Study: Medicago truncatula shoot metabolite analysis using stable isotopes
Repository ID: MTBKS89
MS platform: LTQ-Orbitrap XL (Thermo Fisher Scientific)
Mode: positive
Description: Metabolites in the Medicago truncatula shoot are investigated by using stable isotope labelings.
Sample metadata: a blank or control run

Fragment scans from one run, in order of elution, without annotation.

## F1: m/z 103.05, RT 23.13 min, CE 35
60.02 85
81.80 100
82.55 4
90.72 67
99.65 3

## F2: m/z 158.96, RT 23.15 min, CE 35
90.98 6
96.93 32
106.92 47
114.97 6
116.92 100
117.91 5
128.91 3
137.57 7
138.69 4
146.32 6
147.21 4

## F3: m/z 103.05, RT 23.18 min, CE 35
60.00 77
81.81 100
82.62 4
90.81 65

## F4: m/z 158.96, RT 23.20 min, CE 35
90.98 7
96.89 32
107.01 55
114.95 7
116.18 5
116.97 100
117.93 5
128.97 4
137.76 6
138.67 3
141.08 3
146.28 7
147.26 4

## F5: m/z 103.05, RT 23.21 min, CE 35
59.89 64
81.86 100
90.72 64

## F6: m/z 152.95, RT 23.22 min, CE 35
93.13 23
95.15 23
97.10 10
107.14 22
108.98 31
111.05 52
111.95 82
124.09 9
125.04 37
126.01 17
132.68 31
135.10 100
140.69 11
144.63 11

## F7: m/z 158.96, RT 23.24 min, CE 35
90.92 8
96.95 34
106.94 52
114.96 6
116.18 5
116.94 100
117.98 7
137.37 6
138.26 4
141.00 3
146.26 5
147.24 3

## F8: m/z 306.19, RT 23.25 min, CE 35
222.43 34
224.33 43
243.22 61
250.23 42
263.29 64
264.16 35
265.03 79
271.23 35
277.43 64
288.20 80
289.09 78
290.71 33
291.40 100
306.43 52

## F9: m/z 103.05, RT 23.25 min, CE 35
60.01 75
81.82 100
90.77 63

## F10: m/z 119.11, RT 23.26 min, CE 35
55.08 6
60.03 16
69.09 74
88.23 6
90.53 10
91.13 29
97.84 26
98.58 100
100.96 7
107.34 69
108.00 10
110.01 79
116.50 11
119.00 22

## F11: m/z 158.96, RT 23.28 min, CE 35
90.89 18
96.86 100
100.94 3
107.07 8
113.03 7
114.25 6
114.93 15
116.94 13
117.96 16
129.04 13
138.02 5
138.67 3
141.03 3
147.24 8

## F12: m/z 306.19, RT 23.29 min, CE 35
221.00 29
235.21 30
243.12 85
262.41 41
263.31 71
264.36 100
265.19 71
270.95 38
277.26 54
278.30 61
288.24 81
289.20 45
291.30 91
306.21 54

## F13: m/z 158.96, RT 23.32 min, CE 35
91.01 16
96.88 100
106.97 6
112.91 6
115.00 18
116.99 8
117.93 16
128.97 9
131.05 6
137.90 4
138.64 6
147.21 8

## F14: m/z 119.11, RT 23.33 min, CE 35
60.01 25
69.08 69
77.89 4
87.85 6
91.04 44
96.45 4
98.39 73
98.99 6
100.26 5
101.86 5
104.82 5
107.36 61
110.04 100
118.95 50

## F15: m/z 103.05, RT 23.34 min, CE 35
59.93 70
81.82 100
90.65 53

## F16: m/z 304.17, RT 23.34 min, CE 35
108.00 35
221.02 42
243.03 69
250.32 45
260.34 39
262.37 57
263.41 49
264.47 66
265.22 52
277.21 58
278.32 49
288.28 88
289.08 74
291.36 100

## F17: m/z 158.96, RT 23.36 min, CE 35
90.97 6
96.93 36
107.04 46
114.07 3
114.93 8
116.05 3
117.00 100
118.04 5
128.92 4
137.68 7
138.70 4
141.13 4
146.55 7
147.45 3

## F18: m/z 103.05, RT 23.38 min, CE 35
59.95 77
81.83 100
90.72 74
99.42 4

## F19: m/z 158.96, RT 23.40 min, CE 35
91.01 6
96.93 35
106.94 49
113.99 3
114.99 7
116.95 100
118.00 5
128.85 4
137.42 5
138.41 6
141.11 4
146.42 6

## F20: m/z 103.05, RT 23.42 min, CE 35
60.00 70
81.80 100
90.73 70
99.94 4

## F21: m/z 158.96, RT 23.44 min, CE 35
90.95 6
96.96 33
106.90 47
115.07 7
116.91 100
118.02 4
128.94 4
137.78 4
138.68 4
141.01 3
146.38 5
147.47 4

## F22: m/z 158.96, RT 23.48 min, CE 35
91.00 7
96.93 34
106.94 50
112.91 3
114.14 3
115.04 6
116.08 4
116.88 100
118.01 5
128.97 4
137.41 6
138.36 6
141.05 3
146.31 7

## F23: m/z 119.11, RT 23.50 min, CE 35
59.86 37
69.01 98
75.09 6
76.87 6
91.06 45
98.36 100
99.05 10
99.99 5
101.08 6
107.30 72
109.95 71
113.79 4
115.94 9
118.96 61

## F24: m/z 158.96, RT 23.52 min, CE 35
91.00 6
97.01 36
106.96 51
114.95 7
116.03 4
116.93 100
117.95 5
128.92 5
137.67 6
138.69 4
141.05 5
146.33 6
147.26 4

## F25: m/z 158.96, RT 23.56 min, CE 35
90.96 5
97.00 44
106.90 50
113.97 3
115.03 9
116.93 100
117.87 5
128.88 4
137.69 9
138.66 4
141.08 3
146.43 6
147.34 4

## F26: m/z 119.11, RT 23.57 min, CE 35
60.00 28
69.08 55
73.01 6
74.97 5
91.01 36
97.82 26
98.49 89
104.45 27
107.23 62
108.06 10
110.06 100
113.02 7
113.66 7
118.88 53

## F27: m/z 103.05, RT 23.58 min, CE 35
59.38 5
59.99 75
81.77 100
90.74 52

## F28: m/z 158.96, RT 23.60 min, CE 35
90.89 6
96.98 32
106.89 50
114.97 6
116.08 4
116.95 100
117.92 6
128.94 4
137.41 5
138.25 6
146.52 8

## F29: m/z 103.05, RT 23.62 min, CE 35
59.95 79
81.83 100
90.66 64

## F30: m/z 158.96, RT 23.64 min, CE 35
91.01 5
96.93 32
107.00 49
115.03 5
116.17 5
116.99 100
117.92 4
129.00 4
137.53 7
138.63 5
141.06 3
146.48 5
147.35 4

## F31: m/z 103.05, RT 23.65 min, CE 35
59.95 55
81.84 100
90.74 55
99.63 4

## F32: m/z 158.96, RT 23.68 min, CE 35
90.93 6
96.92 32
106.95 48
114.95 6
116.93 100
117.88 5
128.96 4
137.40 6
138.31 5
146.55 5

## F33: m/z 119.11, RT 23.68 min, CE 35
59.99 14
69.01 62
90.96 36
98.49 100
99.36 5
101.13 4
104.64 18
107.29 76
108.08 5
109.98 68
111.15 3
113.62 16
116.40 12
118.98 29

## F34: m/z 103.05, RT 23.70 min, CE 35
59.94 61
81.86 100
90.68 74
99.59 4

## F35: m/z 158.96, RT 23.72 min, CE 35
91.04 15
96.91 100
107.04 7
112.98 6
114.15 4
114.90 19
116.89 11
117.87 18
128.87 11
131.08 5
138.65 4
141.12 3
146.92 3

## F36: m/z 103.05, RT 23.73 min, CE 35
59.90 60
81.83 100
90.70 60

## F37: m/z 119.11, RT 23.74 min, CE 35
59.93 9
68.93 56
74.99 4
86.84 4
90.98 36
96.79 5
98.30 100
104.63 4
107.20 62
107.98 8
110.00 66
114.17 5
116.01 4
118.92 25

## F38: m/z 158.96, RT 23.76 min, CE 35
90.94 6
96.95 35
106.95 57
114.04 3
115.00 6
116.28 7
116.91 100
117.98 6
128.93 4
137.39 6
138.66 4
141.09 4
146.51 6

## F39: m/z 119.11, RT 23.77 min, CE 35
60.01 20
68.97 68
81.15 3
91.08 28
98.39 100
99.05 4
104.63 7
107.30 65
110.07 58
113.42 13
114.13 3
116.17 6
117.03 4
118.96 41

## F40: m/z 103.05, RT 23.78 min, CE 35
59.93 60
81.83 100
90.71 50

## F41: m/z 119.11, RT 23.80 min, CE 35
60.01 31
69.12 75
77.83 6
91.03 68
98.32 100
99.11 9
104.75 8
107.40 49
108.18 15
110.01 72
110.89 7
115.89 9
116.51 9
119.00 46

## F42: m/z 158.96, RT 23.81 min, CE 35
90.90 16
96.86 100
100.95 4
106.99 8
112.95 7
115.00 19
117.12 11
118.03 17
129.04 13
131.03 6
137.95 8
138.60 3
141.03 4
147.02 5

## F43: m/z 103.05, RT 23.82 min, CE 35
60.00 92
81.86 100
82.54 3
90.70 61

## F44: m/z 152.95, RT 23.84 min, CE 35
95.02 27
107.03 20
109.06 25
110.02 25
111.05 100
112.02 72
125.07 21
125.96 17
132.98 21
134.01 32
135.19 75
136.08 16
141.90 28
142.69 19

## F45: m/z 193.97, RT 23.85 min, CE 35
58.00 8
135.06 28
152.36 8
153.06 100
166.11 4
170.94 3
175.28 4
176.10 6

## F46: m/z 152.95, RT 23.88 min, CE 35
89.96 19
95.07 27
107.01 19
109.09 34
110.08 30
110.99 100
112.01 71
125.10 22
126.09 27
132.36 26
133.00 18
133.94 47
135.05 96
141.85 32

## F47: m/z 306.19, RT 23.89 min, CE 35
186.97 53
222.13 31
243.35 30
249.48 32
261.02 37
263.23 30
264.30 40
265.10 57
277.38 67
278.22 51
288.36 100
289.15 91
291.27 68
306.14 45

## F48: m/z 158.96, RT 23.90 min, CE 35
90.88 23
96.90 100
107.04 7
113.02 7
115.02 20
116.99 11
118.01 15
128.98 11
131.02 5
137.96 4
138.69 3
141.06 3
147.17 9

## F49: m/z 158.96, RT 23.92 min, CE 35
90.99 7
97.01 30
106.91 46
114.02 4
114.95 6
116.90 100
118.00 5
128.90 4
137.46 4
138.24 4
141.08 4
146.30 5
147.23 3

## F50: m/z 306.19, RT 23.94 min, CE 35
187.08 46
221.05 31
243.04 45
250.20 38
260.30 30
263.34 31
264.48 28
265.22 35
277.32 49
278.33 28
288.04 79
289.08 100
291.38 69
306.37 33

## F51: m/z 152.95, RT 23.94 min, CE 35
83.04 9
93.06 28
95.02 25
97.14 14
107.13 27
109.05 44
111.01 67
111.97 100
125.10 48
126.09 26
132.05 11
135.03 91
141.07 11
144.22 11

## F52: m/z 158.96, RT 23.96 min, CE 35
90.98 7
96.91 34
106.96 50
114.96 6
116.17 6
116.93 100
117.93 6
128.99 4
137.57 7
138.73 4
141.04 4
146.69 6

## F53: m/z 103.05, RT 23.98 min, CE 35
60.03 69
81.78 100
90.63 68
99.74 4

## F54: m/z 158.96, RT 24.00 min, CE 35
91.00 9
96.93 37
106.95 54
114.01 3
114.97 6
116.28 8
116.92 100
117.99 6
128.99 4
137.31 7
138.34 5
141.00 3
146.41 7

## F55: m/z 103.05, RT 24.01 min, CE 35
59.98 93
81.85 100
90.76 68
99.56 6

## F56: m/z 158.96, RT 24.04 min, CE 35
90.91 6
96.90 31
106.91 49
114.93 7
116.06 4
116.93 100
118.02 4
128.86 4
137.42 4
138.31 5
141.09 4
146.36 6
147.47 4

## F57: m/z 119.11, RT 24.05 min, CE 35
57.17 5
59.93 23
69.07 56
85.01 5
91.05 34
98.40 100
99.09 5
100.94 8
104.43 5
107.33 45
110.01 66
113.36 7
116.11 10
118.93 34

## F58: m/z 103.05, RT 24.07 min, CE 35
59.95 67
81.82 100
90.69 60
99.88 4

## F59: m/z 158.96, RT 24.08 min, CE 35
91.05 5
96.92 36
106.95 54
114.94 6
116.18 4
116.95 100
117.93 7
129.03 6
137.29 6
138.25 5
141.04 4
146.29 8

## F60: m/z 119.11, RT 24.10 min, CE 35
57.07 4
60.06 21
69.06 55
87.04 4
91.04 47
96.64 4
98.37 100
100.95 8
105.04 7
107.25 65
108.08 4
109.93 52
110.58 5
118.99 31

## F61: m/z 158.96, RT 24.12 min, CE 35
90.90 7
96.92 33
106.95 52
115.03 7
116.14 4
116.97 100
118.02 5
129.07 4
137.59 8
138.66 3
141.11 4
146.33 5

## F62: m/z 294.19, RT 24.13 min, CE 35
123.03 48
221.14 31
224.29 42
231.03 50
238.23 36
249.10 76
251.37 30
252.27 64
265.19 27
266.21 37
276.26 100
277.18 71
279.36 81
294.33 35

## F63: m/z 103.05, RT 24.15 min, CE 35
59.87 71
81.80 100
90.79 65

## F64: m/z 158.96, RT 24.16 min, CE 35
90.93 7
96.91 33
106.98 50
113.98 3
115.04 7
116.18 4
116.99 100
117.99 5
128.98 4
137.38 7
138.30 5
141.09 3
146.29 6
147.29 3

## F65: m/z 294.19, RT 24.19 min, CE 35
224.13 43
231.08 50
236.20 43
237.19 32
238.34 41
249.18 100
251.06 32
252.17 44
253.05 44
265.37 50
276.21 95
277.12 85
279.03 76
294.44 35

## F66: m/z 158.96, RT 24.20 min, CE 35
90.96 5
97.01 33
106.93 51
114.99 7
116.00 4
116.93 100
117.94 5
128.92 3
137.42 6
141.13 4
146.43 5
147.27 3

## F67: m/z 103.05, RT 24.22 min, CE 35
60.01 88
81.85 100
82.50 6
90.70 70

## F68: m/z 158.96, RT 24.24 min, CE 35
90.98 7
96.98 32
107.00 48
114.10 3
115.04 7
116.04 4
116.98 100
117.99 5
129.04 3
137.59 7
138.49 3
141.10 4
146.29 4

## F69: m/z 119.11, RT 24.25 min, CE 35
60.02 18
69.02 59
76.16 3
90.98 42
98.34 100
99.06 5
100.99 7
106.99 16
107.71 40
109.99 60
112.28 5
116.33 3
118.94 27

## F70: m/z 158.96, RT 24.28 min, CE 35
91.00 8
96.91 34
106.94 50
114.14 4
114.96 6
116.21 6
116.91 100
117.93 6
128.91 4
137.42 6
138.33 4
141.11 3
146.39 6

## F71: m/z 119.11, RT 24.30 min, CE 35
60.03 13
69.06 54
88.07 4
91.04 39
98.42 100
99.05 6
101.02 5
106.63 6
107.30 46
109.94 71
116.37 8
118.99 38

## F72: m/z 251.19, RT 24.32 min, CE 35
117.12 100
174.51 32
175.18 51
208.26 45
209.15 56
210.20 94
211.11 45
222.29 32
223.18 52
224.14 53
233.10 81
234.10 31
235.18 71
236.18 31

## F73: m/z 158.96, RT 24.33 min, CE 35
91.03 14
97.00 100
107.02 5
113.00 5
114.22 4
115.04 19
116.91 10
117.89 15
128.93 11
130.96 4
138.19 7
141.11 4
147.18 6

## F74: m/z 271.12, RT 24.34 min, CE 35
175.19 8
189.26 8
215.22 23
226.95 25
228.89 10
230.42 10
231.34 43
232.12 100
245.22 29
249.86 9
255.18 99
256.10 13
258.36 27
259.31 32

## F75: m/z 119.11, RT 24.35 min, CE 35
59.91 15
69.00 83
73.12 6
91.09 54
96.75 8
97.90 40
98.56 97
100.98 5
107.35 78
108.17 13
110.03 100
116.11 7
116.75 4
118.92 40

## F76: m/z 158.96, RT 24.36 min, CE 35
90.99 6
96.92 41
106.90 54
114.98 7
116.16 5
116.99 100
118.00 5
128.85 4
137.67 6
138.52 4
141.09 3
146.39 8
147.19 4

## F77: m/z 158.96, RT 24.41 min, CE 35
90.97 15
96.89 100
107.03 5
112.95 7
114.89 18
117.01 8
118.01 15
128.91 11
131.12 5
137.94 4
141.09 4
146.85 6
147.50 5

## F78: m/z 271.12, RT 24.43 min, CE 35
213.13 9
214.19 8
215.20 8
227.05 21
228.10 7
229.19 9
231.30 41
232.04 81
244.75 20
245.44 10
255.23 100
256.22 10
258.22 11
259.29 24

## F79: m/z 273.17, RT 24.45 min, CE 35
213.14 7
215.17 18
227.19 23
228.26 7
229.00 8
230.58 10
231.81 100
245.02 19
249.84 10
255.22 88
256.26 12
258.40 15
259.27 41
273.12 25

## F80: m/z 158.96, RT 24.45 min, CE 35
90.97 16
96.99 100
106.94 7
113.04 6
114.02 3
114.90 18
116.96 9
118.04 14
128.98 11
131.03 5
138.01 6
138.63 3
140.93 4
146.81 3

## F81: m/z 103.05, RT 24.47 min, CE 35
59.95 74
81.85 100
90.75 63

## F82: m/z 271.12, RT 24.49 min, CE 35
160.98 9
192.97 8
215.29 17
217.25 11
227.13 19
229.18 8
231.41 45
232.10 72
245.30 19
249.71 20
255.17 100
256.17 17
258.19 20
259.29 42

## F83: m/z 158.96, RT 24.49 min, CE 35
90.95 13
96.87 100
107.01 6
112.97 6
114.15 4
114.93 20
116.95 12
117.97 12
128.95 9
131.10 5
138.16 5
147.17 6

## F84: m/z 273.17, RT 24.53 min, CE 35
199.21 11
215.24 14
218.23 7
226.39 8
227.21 14
231.28 36
232.03 77
237.08 7
245.27 18
249.82 21
255.15 100
258.32 24
259.25 27
273.22 16

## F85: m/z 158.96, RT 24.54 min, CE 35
90.97 16
96.93 100
107.00 7
112.94 7
114.96 20
116.96 11
117.94 15
128.98 10
130.97 5
137.93 4
141.15 3

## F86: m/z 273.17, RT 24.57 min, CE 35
175.29 9
215.29 12
227.25 18
229.21 10
230.63 12
231.47 36
232.14 55
245.02 15
249.30 11
255.17 100
256.18 11
258.41 12
259.37 28
273.08 14

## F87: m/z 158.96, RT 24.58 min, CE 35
90.97 20
96.96 100
107.01 9
113.02 7
114.12 4
114.96 17
116.94 12
117.99 17
128.89 9
131.12 5
138.13 5
141.04 4
146.97 5

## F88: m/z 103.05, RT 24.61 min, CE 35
60.01 68
81.84 100
90.74 58
99.92 3

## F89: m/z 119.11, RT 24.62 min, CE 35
59.92 24
69.02 62
83.47 3
91.05 30
98.36 100
99.12 11
100.97 10
107.29 58
108.11 7
110.03 81
112.17 6
113.30 4
115.96 12
118.85 31

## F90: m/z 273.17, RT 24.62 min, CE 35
174.27 8
175.27 10
215.16 10
227.25 14
231.43 49
232.16 58
245.25 19
249.71 13
255.11 100
256.21 18
258.30 22
259.30 28
263.91 8
272.95 12

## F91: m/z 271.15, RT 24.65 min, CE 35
199.06 8
215.07 10
217.18 11
227.10 26
229.10 8
230.23 11
231.37 36
232.16 95
245.17 26
249.92 11
255.13 100
256.15 15
258.21 22
259.24 40
